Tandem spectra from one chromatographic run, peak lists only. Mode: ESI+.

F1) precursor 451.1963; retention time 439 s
447.3475(86); 433.1853(67); 419.1727(77); 419.1309(65); 387.1797(67); 373.1652(96); 341.1388(67); 331.1538(61); 327.1590(62); 313.1431(100); 299.1280(60); 285.1125(64); 253.1223(68); 239.1068(72); 227.1072(66); 215.1074(59); 211.1120(64); 173.0964(67); 171.1172(73); 159.0804(64); 157.1012(63); 145.1011(74); 135.0808(61); 133.1014(59); 121.1014(68); 107.0856(59); 105.0700(74); 81.0701(65)

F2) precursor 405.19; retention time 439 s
405.1916(100); 387.1805(32); 373.1658(22); 373.1259(16); 359.1844(17); 355.1557(15); 345.1704(15); 341.1753(25); 327.1588(21); 313.1436(20); 299.1641(19); 299.1271(14); 285.1483(22); 281.1534(22); 267.1377(22); 253.1232(16); 239.1068(15); 227.1071(15); 225.1276(18); 213.1277(16); 211.1119(19); 183.1171(14); 145.1013(15); 135.0802(17); 133.1014(15); 131.0860(14); 121.1015(14); 105.0701(14)

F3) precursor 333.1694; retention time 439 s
333.1685(100); 315.1588(53); 297.1481(19); 287.1643(37); 287.1279(15); 273.1488(29); 273.1137(17); 269.1541(31); 255.1380(27); 245.1531(16); 241.1224(17); 227.1427(21); 227.1068(23); 213.1270(17); 213.0911(18); 211.1133(16); 199.1115(23); 185.1328(20); 183.1167(17); 171.1169(22); 169.1012(15); 159.1172(15); 157.1015(25); 145.1012(17); 133.1010(16); 119.0857(15); 107.0856(17); 105.0699(15)

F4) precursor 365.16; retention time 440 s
365.1581(100); 347.1864(39); 347.1480(24); 333.1333(26); 329.1747(23); 319.1541(18); 305.1378(22); 301.1800(36); 301.1432(17); 287.1640(18); 287.1277(32); 283.1690(18); 269.1516(17); 269.1187(17); 259.1319(24); 245.1175(26); 241.1224(19); 231.1381(19); 227.1071(24); 213.0925(17); 199.1114(27); 185.0963(18); 171.1168(17); 159.1170(20); 157.1015(24); 119.0858(18); 109.0648(17); 107.0856(17)

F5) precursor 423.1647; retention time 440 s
423.1613(100); 391.1329(13); 387.1824(10); 363.1454(10); 345.1697(9); 345.1324(14); 327.1580(11); 313.1419(9); 299.1623(9); 299.1263(14); 285.1469(14); 285.1114(12); 281.1517(9); 281.1160(8); 271.1315(12); 257.1163(8); 243.1011(10); 241.1215(8); 239.1080(11); 225.1278(11); 225.0909(8); 215.1070(10); 211.1110(8); 197.0954(8); 187.1113(9); 159.1165(9); 119.0852(8); 105.0698(8)

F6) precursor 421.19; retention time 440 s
421.1862(100); 403.1714(20); 389.1641(17); 389.1227(12); 371.1498(15); 361.1653(14); 343.1545(25); 329.1399(13); 325.1795(12); 325.1427(18); 315.1587(19); 311.1635(12); 311.1275(18); 297.1480(16); 283.1329(24); 255.1379(15); 241.1223(13); 229.1223(12); 227.1067(13); 223.1122(13); 211.1116(13); 199.1116(12); 195.1168(13); 183.1171(13); 171.1172(13); 163.0755(12); 157.1015(15); 119.0858(13)

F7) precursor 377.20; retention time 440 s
377.1968(100); 359.1846(46); 359.1481(39); 345.1341(31); 341.1762(29); 331.1912(28); 331.1539(34); 317.1386(38); 313.1797(38); 313.1430(23); 303.1588(22); 299.1641(40); 299.1276(39); 285.1485(30); 271.1328(35); 257.1533(22); 257.1169(29); 253.1225(22); 239.1073(28); 229.1219(30); 225.1279(26); 215.1063(23); 211.1118(31); 199.1120(22); 197.1322(25); 197.0969(27); 171.1165(25); 145.1016(24)

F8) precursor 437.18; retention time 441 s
437.1852(100); 419.1698(8); 405.1545(10); 387.1438(10); 359.1494(14); 345.1350(9); 341.1761(10); 341.1377(9); 327.1598(8); 327.1233(11); 313.1434(10); 299.1275(11); 271.1328(9); 257.1176(9); 253.1221(10); 229.1231(9); 227.1069(8); 215.1071(8); 211.1120(10); 201.0910(8); 183.1169(8); 171.1171(8); 157.1016(9); 145.1012(9); 119.0858(11); 109.0649(9); 107.0857(9); 93.0699(8)

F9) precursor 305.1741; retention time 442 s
305.1745(32); 287.1641(17); 287.1281(6); 269.1539(7); 259.1693(9); 259.1339(5); 247.1321(6); 245.1538(30); 245.1172(6); 229.1225(8); 227.1434(9); 217.1228(6); 205.1224(6); 203.1067(6); 201.1278(12); 199.1124(6); 195.1017(7); 191.1070(9); 187.1119(7); 185.1324(6); 185.0963(6); 173.0963(100); 171.1168(6); 161.0962(7); 159.1172(7); 157.1014(8); 149.0967(6); 109.0650(6)

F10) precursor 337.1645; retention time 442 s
337.1628(45); 319.2242(23); 319.1906(16); 319.1534(30); 305.1387(14); 291.1590(18); 277.1433(15); 273.1486(27); 259.1330(26); 245.1537(16); 235.1330(100); 231.1378(24); 217.1225(19); 217.0861(17); 213.1279(20); 207.1383(18); 203.1063(16); 199.1121(16); 189.1279(24); 185.1322(17); 175.1116(18); 171.1171(17); 161.0962(17); 157.1014(21); 151.0755(38); 119.0858(18); 107.0856(18); 97.0285(31)

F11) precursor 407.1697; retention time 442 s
407.1686(100); 389.2032(10); 389.1506(12); 375.1433(20); 371.1857(10); 357.1339(9); 347.1872(9); 343.1909(9); 329.1751(13); 329.1377(17); 315.1570(10); 315.1266(9); 311.1636(9); 301.1430(11); 297.1473(10); 297.1113(8); 287.1276(12); 283.1335(12); 273.1484(9); 269.1172(14); 255.1384(10); 255.1022(9); 241.1225(11); 227.1072(11); 213.0917(10); 157.1014(10); 135.0804(10); 107.0857(8)

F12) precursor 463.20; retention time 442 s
463.2017(100); 447.3462(18); 431.1279(14); 413.1605(7); 403.1767(13); 385.1667(15); 367.1549(13); 357.1720(12); 353.1385(7); 339.1598(10); 293.1182(12); 281.1538(11); 265.1224(10); 239.1437(7); 237.1279(10); 215.1077(7); 211.1118(11); 183.1170(7); 177.0915(7); 173.0961(7); 171.1165(12); 163.0757(12); 147.0801(12); 145.1012(7); 137.0965(11); 133.1013(7); 119.0856(7); 109.0649(13)

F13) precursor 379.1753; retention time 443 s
379.1749(100); 361.2023(21); 361.1647(38); 347.1497(34); 343.1545(25); 333.1702(26); 329.1385(26); 319.1542(31); 315.1593(24); 301.1432(42); 287.1642(21); 287.1276(28); 283.1331(26); 273.1483(26); 269.1179(19); 259.1319(23); 255.1383(23); 241.1224(30); 227.1077(23); 213.1277(26); 199.1116(28); 195.1171(21); 185.1324(19); 175.1126(19); 173.0957(22); 171.1167(23); 157.1014(21); 145.1012(28)

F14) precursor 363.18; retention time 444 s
363.1801(100); 345.1702(76); 331.1544(28); 327.1584(38); 317.1746(46); 303.1587(38); 299.1642(45); 285.1485(39); 271.1661(32); 271.1336(28); 271.0972(23); 267.1379(27); 257.1543(42); 243.1377(36); 239.1436(28); 229.1227(28); 225.0922(23); 215.1072(30); 201.0909(23); 199.1112(24); 197.1325(31); 189.0915(23); 187.1122(28); 171.1171(38); 159.1173(25); 159.0809(25); 157.1015(28); 107.0855(25)

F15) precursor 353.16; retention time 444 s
353.1588(100); 335.1853(68); 335.1486(33); 321.1325(47); 303.1222(33); 293.1388(31); 289.1795(42); 275.1276(67); 261.1118(46); 257.1176(34); 247.1321(33); 243.1017(37); 233.1169(68); 229.1224(31); 219.1015(51); 215.1075(67); 205.1224(47); 201.0912(51); 191.1062(41); 187.1119(51); 173.0957(66); 163.1121(41); 159.0806(40); 149.0965(43); 145.1014(41); 123.0807(30); 119.0858(32); 95.0493(38)

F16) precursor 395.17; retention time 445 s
395.1689(100); 377.1553(14); 363.1446(17); 349.1666(11); 345.1334(15); 335.1498(15); 317.1747(11); 317.1379(22); 303.1229(21); 299.1277(15); 289.1436(12); 285.1489(11); 285.1123(16); 275.1279(13); 271.1331(18); 257.1535(12); 257.1172(19); 243.1376(13); 243.1011(16); 231.1386(12); 229.1228(19); 215.1065(17); 187.1124(12); 173.0965(14); 171.1170(12); 157.1017(12); 119.0856(13); 107.0857(15)

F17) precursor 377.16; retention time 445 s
377.1577(100); 359.1866(19); 359.1481(11); 345.1339(17); 341.1740(11); 331.1903(10); 331.1540(16); 317.1393(14); 313.1796(17); 299.1643(16); 299.1275(16); 285.1488(10); 271.1324(18); 267.1380(10); 257.1170(13); 253.1236(10); 243.1387(12); 239.1068(12); 229.1218(10); 227.1440(10); 225.1280(12); 211.1121(14); 197.1328(11); 173.0965(13); 171.1172(12); 157.1017(11); 133.1014(10); 119.0857(10)

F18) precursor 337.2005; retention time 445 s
337.2006(96); 319.2269(7); 319.1899(5); 319.1533(4); 305.1742(8); 273.1483(4); 259.1334(4); 235.1330(100); 231.1375(4); 231.1020(4); 217.1223(7); 213.1279(4); 207.1381(16); 203.1063(4); 191.1430(5); 189.1275(12); 189.0911(4); 179.0706(5); 175.1117(7); 171.1167(4); 161.0963(5); 151.0755(33); 133.1013(4); 129.0547(6); 123.0804(4); 119.0857(4); 97.0285(33); 81.0700(4)

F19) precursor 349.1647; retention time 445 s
349.1638(100); 331.1906(32); 331.1538(38); 317.1404(19); 303.1586(35); 289.1437(25); 285.1850(20); 285.1481(29); 271.1325(34); 257.1534(24); 257.1178(19); 243.1380(34); 229.1215(28); 225.1275(23); 215.1066(19); 211.1129(17); 201.1272(20); 187.1115(22); 185.1323(19); 183.1168(24); 173.0963(20); 171.1165(22); 159.1167(18); 157.1014(20); 145.1017(22); 119.0856(19); 109.0648(18); 107.0857(22)

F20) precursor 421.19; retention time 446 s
421.1880(100); 403.1696(24); 389.1601(13); 385.1630(15); 371.1494(14); 361.1663(15); 357.1698(15); 343.1551(20); 329.1379(15); 325.1435(17); 315.1587(14); 311.1268(18); 301.1436(16); 297.1484(15); 283.1324(18); 269.1529(16); 269.1171(17); 265.1229(14); 255.1380(15); 241.1227(15); 237.1275(14); 213.0915(15); 171.1168(13); 157.1018(19); 145.1014(14); 121.1013(14); 119.0858(16); 109.0650(13)

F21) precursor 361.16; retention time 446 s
361.1636(100); 343.1917(13); 343.1540(20); 329.1393(11); 325.1802(9); 315.1585(23); 301.1437(17); 297.1846(11); 297.1485(17); 283.1686(11); 283.1324(15); 273.1485(9); 269.1545(13); 269.1173(10); 255.1377(12); 241.1228(9); 237.1281(9); 227.1431(10); 227.1072(9); 213.1273(11); 209.1328(10); 199.1119(10); 183.1174(9); 173.0964(9); 171.1170(13); 159.0808(9); 157.1015(12); 107.0855(11)

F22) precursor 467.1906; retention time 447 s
449.1827(72); 447.3465(83); 417.1535(73); 407.1703(62); 389.1588(100); 329.1394(70); 315.1212(57); 311.1274(97); 301.1419(60); 297.1485(59); 297.1132(54); 287.1279(57); 283.1328(80); 283.0997(53); 269.1175(80); 255.1377(69); 241.0855(67); 227.1076(56); 215.1069(61); 203.1072(54); 195.1178(58); 189.0913(58); 167.0704(63); 159.0806(54); 157.1012(74); 135.0806(65); 133.0651(63); 109.0651(74)

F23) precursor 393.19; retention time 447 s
393.1917(100); 375.1805(76); 361.1662(36); 361.1238(56); 357.1700(40); 347.1861(43); 343.1560(47); 329.1757(60); 315.1585(54); 301.1432(38); 301.1065(36); 297.1486(43); 287.1272(40); 273.1122(44); 269.1516(43); 269.1205(37); 255.1374(42); 255.1016(38); 241.1228(41); 227.1073(50); 213.1272(40); 213.0916(43); 199.1123(45); 189.0910(39); 185.0959(38); 171.1167(43); 161.0965(37); 159.1173(41)

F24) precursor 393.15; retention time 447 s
393.1522(100); 375.1805(16); 361.1633(11); 361.1274(13); 357.1698(11); 333.1700(12); 329.1750(11); 315.1588(22); 315.1227(13); 301.1438(12); 297.1479(11); 287.1641(11); 269.1533(10); 255.1014(11); 229.1235(9); 227.1067(12); 213.1271(12); 213.0922(10); 199.1120(10); 185.1331(10); 183.1166(9); 171.1174(9); 159.1172(10); 157.1009(9); 147.1168(10); 145.1011(11); 119.0857(10); 107.0856(10)

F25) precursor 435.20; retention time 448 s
417.1913(100); 403.1810(81); 403.1368(52); 385.1653(50); 375.1444(49); 371.1853(80); 357.1703(100); 357.1316(50); 343.1543(66); 339.1597(66); 329.1757(91); 325.1432(53); 315.1589(52); 311.1640(62); 297.1477(76); 297.1116(63); 283.1321(57); 279.1376(55); 269.1529(49); 269.1170(62); 241.1228(50); 225.1274(60); 183.1171(63); 173.0961(54); 157.1014(53); 145.1015(56); 109.0650(55); 107.0858(57)

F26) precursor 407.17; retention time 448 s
407.1685(100); 389.1965(7); 389.1523(9); 375.1451(10); 371.1861(9); 357.1324(8); 347.1495(8); 343.1910(11); 329.1749(10); 329.1381(13); 315.1588(9); 315.1220(10); 311.1642(7); 301.1428(8); 297.1116(8); 287.1275(9); 283.1335(10); 269.1543(7); 269.1161(9); 255.1023(8); 241.1224(9); 227.1077(8); 215.1078(8); 199.1121(9); 187.1117(7); 185.0964(8); 173.0962(8); 171.1169(7)

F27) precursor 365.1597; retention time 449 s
365.1582(100); 347.1857(23); 347.1486(14); 333.1338(16); 329.1745(15); 319.1541(14); 305.1378(17); 301.1797(19); 287.1636(15); 287.1274(24); 273.1122(21); 269.1192(13); 259.1332(14); 255.1012(12); 245.1166(18); 241.1224(13); 231.1013(12); 227.1076(17); 217.1212(13); 213.1276(13); 203.1065(13); 199.1116(17); 185.0964(12); 173.0958(12); 171.1168(15); 157.1013(16); 119.0858(13); 109.0650(12)

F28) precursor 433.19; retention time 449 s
433.1908(100); 415.2161(8); 415.1656(11); 401.1622(12); 373.1656(7); 355.1530(9); 337.1419(7); 309.1475(6); 295.1325(10); 281.1528(10); 281.1167(7); 267.1382(8); 213.1279(6); 203.1074(7); 197.0966(7); 173.0965(7); 163.0755(7); 159.0809(7); 157.1020(7); 147.0811(6); 135.0807(8); 119.0858(8); 107.0855(7); 105.0701(8); 95.0856(6); 95.0491(7); 93.0702(7); 91.0545(6)

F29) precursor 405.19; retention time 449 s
405.1912(100); 387.1827(26); 373.1643(14); 373.1277(16); 369.1705(15); 359.1854(15); 345.1705(19); 341.1754(21); 327.1590(26); 327.1225(15); 313.1417(18); 299.1636(16); 281.1541(17); 271.1324(15); 267.1381(15); 267.1014(13); 253.1229(14); 225.1275(20); 215.1628(14); 215.1074(18); 214.1590(13); 211.1122(13); 201.0910(14); 197.1330(16); 197.0960(13); 171.1169(14); 157.1013(17); 133.1012(15)

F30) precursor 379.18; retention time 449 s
379.1746(100); 361.1633(33); 347.1496(24); 343.1550(23); 333.1699(29); 329.1384(19); 319.1545(40); 315.1585(27); 301.1431(45); 287.1277(22); 283.1323(22); 273.1482(32); 269.1172(21); 259.1339(26); 255.1380(28); 245.1165(22); 241.1232(37); 231.1019(19); 227.1429(24); 227.1066(21); 217.1218(19); 213.1275(26); 199.1122(21); 187.1108(24); 185.1333(19); 157.1014(19); 109.0647(19); 84.0810(26)

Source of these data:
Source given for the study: environmental samples
Instrument: Q Exactive
Study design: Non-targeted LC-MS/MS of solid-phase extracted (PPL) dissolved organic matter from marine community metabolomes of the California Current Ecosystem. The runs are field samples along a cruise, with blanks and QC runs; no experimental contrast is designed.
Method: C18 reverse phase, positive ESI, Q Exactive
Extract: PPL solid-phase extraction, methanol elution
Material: seawater dissolved organic matter
Dataset: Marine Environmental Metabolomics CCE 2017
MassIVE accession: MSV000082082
